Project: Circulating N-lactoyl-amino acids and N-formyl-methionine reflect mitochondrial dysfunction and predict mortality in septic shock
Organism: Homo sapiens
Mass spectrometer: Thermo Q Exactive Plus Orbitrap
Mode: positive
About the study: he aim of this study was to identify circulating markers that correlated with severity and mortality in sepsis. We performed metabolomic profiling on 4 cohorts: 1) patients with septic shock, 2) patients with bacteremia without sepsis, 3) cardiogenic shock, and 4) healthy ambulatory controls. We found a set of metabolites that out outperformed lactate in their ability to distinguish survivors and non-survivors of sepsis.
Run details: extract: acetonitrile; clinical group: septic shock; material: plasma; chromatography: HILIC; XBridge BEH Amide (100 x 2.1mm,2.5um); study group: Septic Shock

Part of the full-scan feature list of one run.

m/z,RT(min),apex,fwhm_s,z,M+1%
123.079,1.40,2.5e8,6,-,-
124.087,1.40,1.3e8,5,-,-
99.055,1.40,6.6e6,5,-,-
88.076,1.43,2.4e6,5,-,-
163.133,1.44,3.2e7,3,1,9
224.084,1.44,1.5e7,3,1,14
415.168,1.44,1.4e7,5,1,25
305.159,1.44,8.4e6,3,-,-
238.099,1.44,8.3e6,3,-,-
248.022,1.44,8.2e6,5,1,8
330.127,1.44,6.5e6,5,-,-
350.217,1.44,6.1e6,3,-,-
221.165,1.44,4.8e6,3,-,-
222.068,1.44,4.6e6,3,-,-
277.085,1.44,4.3e6,3,-,-
180.159,1.44,3.8e6,3,-,-
362.116,1.44,2.9e6,3,-,-
240.096,1.44,2.8e6,3,-,-
110.060,1.44,2.7e6,5,-,-
134.060,1.44,2.6e6,3,-,-
144.982,1.44,2.4e6,6,-,-
278.015,1.44,2.3e6,3,-,-
265.049,1.44,2.3e6,5,-,-
322.186,1.44,2.2e6,3,-,-
168.066,1.44,2.0e6,3,-,-
346.122,1.46,1.7e8,6,1,18
232.027,1.46,1.5e8,5,1,9
198.058,1.46,3.0e7,6,1,9
249.054,1.46,2.8e7,5,1,8
152.071,1.46,2.0e7,8,1,9
328.111,1.46,3.1e6,3,-,-
151.099,1.46,2.6e6,6,1,12
273.054,1.46,2.2e6,6,1,10
246.043,1.46,1.9e6,6,-,-
834.600,1.48,1.4e7,6,1,53
792.589,1.48,8.7e6,6,1,58
262.038,1.48,6.5e6,7,1,9
832.584,1.48,5.0e6,6,1,53
818.605,1.48,3.8e6,5,1,48
820.620,1.48,3.2e6,6,1,49
